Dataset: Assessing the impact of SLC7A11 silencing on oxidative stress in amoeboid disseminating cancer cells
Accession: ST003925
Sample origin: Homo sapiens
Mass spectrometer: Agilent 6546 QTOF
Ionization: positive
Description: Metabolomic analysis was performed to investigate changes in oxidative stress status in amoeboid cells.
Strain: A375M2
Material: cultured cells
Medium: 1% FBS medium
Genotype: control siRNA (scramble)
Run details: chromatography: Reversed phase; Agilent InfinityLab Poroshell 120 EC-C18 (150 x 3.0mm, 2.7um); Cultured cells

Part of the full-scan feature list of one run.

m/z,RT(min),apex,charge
482.358,17.53,1.2e4,-
529.354,17.53,8.1e3,1
191.142,17.53,6.9e3,-
325.320,17.53,5.3e3,-
490.288,17.54,1.7e4,1
271.077,17.54,6.7e3,-
524.293,17.54,6.5e3,1
547.344,17.56,5.9e3,1
325.095,17.56,5.9e3,-
367.143,17.56,5.5e3,-
337.319,17.58,7.4e3,-
251.163,17.58,5.1e3,-
351.176,17.59,1.0e4,-
963.500,17.59,8.9e3,1
194.116,17.61,1.4e4,1
546.277,17.61,5.4e3,1
493.245,17.61,5.3e3,-
305.282,17.63,1.2e4,-
335.218,17.63,1.1e4,1
343.150,17.63,1.1e4,1
279.191,17.63,5.5e3,-
471.230,17.63,5.4e3,-
919.473,17.64,2.5e4,1
495.217,17.64,5.3e3,-
285.093,17.66,2.7e4,1
307.074,17.66,2.7e4,1
427.169,17.66,8.9e3,1
268.090,17.66,7.0e3,-
449.147,17.68,1.7e4,1
367.170,17.68,7.7e3,-
391.329,17.68,6.5e3,1
318.313,17.69,2.0e4,-
647.388,17.69,9.9e3,1
789.422,17.71,9.1e3,1
595.281,17.71,5.8e3,1
330.335,17.71,5.3e3,-
179.069,17.71,5.2e3,-
281.294,17.73,1.6e4,1
121.064,17.73,1.1e4,-
371.144,17.73,1.1e4,1
317.171,17.73,5.9e3,-
149.059,17.74,1.1e4,-
280.299,17.74,7.4e3,-
227.127,17.76,9.9e3,-
421.217,17.76,6.1e3,-
179.142,17.76,5.8e3,-
451.192,17.78,1.8e4,1
307.223,17.78,1.1e4,1
299.100,17.78,1.1e4,-
249.108,17.79,2.1e4,1
357.188,17.79,1.0e4,-
357.166,17.79,6.4e3,-
423.197,17.81,1.9e4,1
623.313,17.81,1.3e4,1
342.371,17.81,1.2e4,-
534.252,17.81,1.1e4,1
434.228,17.81,5.4e3,-
315.155,17.83,2.7e4,1
310.234,17.83,2.2e4,1
645.295,17.83,1.0e4,-
288.252,17.83,6.8e3,-
265.178,17.83,5.9e3,-
419.085,17.84,6.1e3,-
310.200,17.84,5.7e3,-
417.280,17.86,7.2e3,-
682.353,17.86,6.8e3,1
407.165,17.88,2.7e4,1
255.121,17.88,1.6e4,1
373.254,17.88,1.1e4,-
285.202,17.89,1.5e4,1
329.228,17.91,1.1e4,-
363.139,17.91,9.7e3,-
583.267,17.93,7.0e3,1
609.332,17.94,5.7e3,-
583.271,17.96,7.8e3,1
337.233,17.98,1.5e4,1
569.380,17.98,6.1e3,-
507.217,17.99,1.6e4,1
493.164,18.01,7.6e3,1
273.108,18.01,6.8e3,-
435.356,18.01,6.5e3,-
251.125,18.01,6.0e3,-
963.499,18.03,1.9e4,1
457.151,18.03,1.3e4,1
397.139,18.03,7.7e3,1
493.244,18.03,6.0e3,-
300.288,18.04,1.0e4,-
550.251,18.06,1.3e4,1
528.269,18.06,1.3e4,1
425.285,18.06,6.7e3,-
572.232,18.06,6.2e3,-
550.347,18.06,5.4e3,1
539.243,18.08,2.5e4,1
381.260,18.08,1.6e4,1
249.181,18.08,1.5e4,1
385.341,18.08,9.1e3,1
935.450,18.08,6.4e3,1
914.518,18.08,6.2e3,1
113.059,18.09,7.7e3,-
520.273,18.09,6.6e3,1
279.097,18.09,5.9e3,-
268.299,18.11,1.2e4,-
429.186,18.11,9.0e3,-
367.129,18.11,7.4e3,-
572.329,18.11,7.0e3,1
465.206,18.11,5.8e3,-
283.114,18.11,5.3e3,-
448.252,18.13,1.9e4,1
520.249,18.13,1.8e4,1
526.290,18.13,1.4e4,1
621.297,18.13,6.8e3,1
570.252,18.13,6.6e3,-
413.215,18.14,2.7e4,1
451.171,18.14,1.9e4,1
548.272,18.14,1.7e4,1
341.194,18.14,1.2e4,1
516.303,18.14,1.2e4,1
494.321,18.14,1.1e4,1
395.204,18.14,6.8e3,-
555.364,18.14,6.2e3,1
171.100,18.14,5.3e3,-
312.361,18.16,8.9e3,-
225.111,18.16,8.1e3,-
580.339,18.16,7.3e3,-
303.155,18.18,1.5e4,1
481.261,18.18,6.5e3,-
367.366,18.18,6.3e3,-
643.279,18.18,5.8e3,-
338.164,18.18,5.6e3,-
490.262,18.18,5.4e3,-
357.145,18.19,7.8e3,-
209.152,18.19,6.8e3,-
475.364,18.19,5.7e3,-
365.112,18.19,5.4e3,-
283.262,18.23,9.4e3,-
359.145,18.23,6.7e3,-
303.062,18.24,6.4e3,-
337.103,18.26,2.3e4,1
546.255,18.26,1.6e4,1
422.260,18.26,1.0e4,1
361.272,18.26,9.9e3,-
167.069,18.28,2.3e4,-
119.085,18.28,1.7e4,-
400.341,18.28,1.4e4,1
523.212,18.28,1.3e4,1
453.370,18.28,5.9e3,-
446.236,18.29,9.7e3,1
483.196,18.29,8.2e3,1
839.284,18.29,7.3e3,1
343.150,18.29,5.3e3,-
484.373,18.29,5.2e3,-
323.158,18.31,2.4e4,1
337.161,18.31,2.0e4,-
599.234,18.33,1.4e4,1
661.271,18.33,1.1e4,1
487.227,18.33,5.6e3,-
408.291,18.34,9.3e3,-
205.158,18.34,8.5e3,-
407.166,18.36,2.7e4,1
282.278,18.36,1.7e4,1
277.177,18.36,7.8e3,-
321.165,18.36,6.9e3,-
673.208,18.38,1.2e4,-
701.267,18.38,8.0e3,-
533.363,18.38,7.2e3,1
381.145,18.39,1.5e4,1
322.345,18.39,5.6e3,-
301.152,18.41,7.9e3,-
502.324,18.41,5.7e3,-
929.679,18.41,5.2e3,1
372.364,18.43,1.8e4,1
315.155,18.43,9.8e3,1
389.171,18.43,8.6e3,-
365.192,18.44,1.7e4,1
428.371,18.44,1.6e4,1
337.074,18.44,1.2e4,-
311.323,18.44,6.1e3,-
434.337,18.44,5.5e3,-
820.524,18.44,5.5e3,-
544.336,18.46,8.2e3,-
433.338,18.46,5.8e3,-
369.189,18.46,5.5e3,-
653.359,18.48,1.2e4,1
372.345,18.48,1.2e4,1
566.318,18.48,8.4e3,1
209.153,18.48,7.3e3,-
539.244,18.48,7.2e3,1
426.356,18.48,7.1e3,-
480.342,18.48,5.8e3,-
850.555,18.48,5.4e3,-
482.255,18.48,5.2e3,-
359.198,18.49,1.1e4,-
317.171,18.49,8.3e3,-
397.139,18.49,8.1e3,-
381.180,18.49,7.2e3,-
519.078,18.49,5.8e3,-
511.248,18.51,9.0e3,-
121.039,18.51,7.5e3,-
542.318,18.51,6.7e3,-
397.160,18.53,7.9e3,-
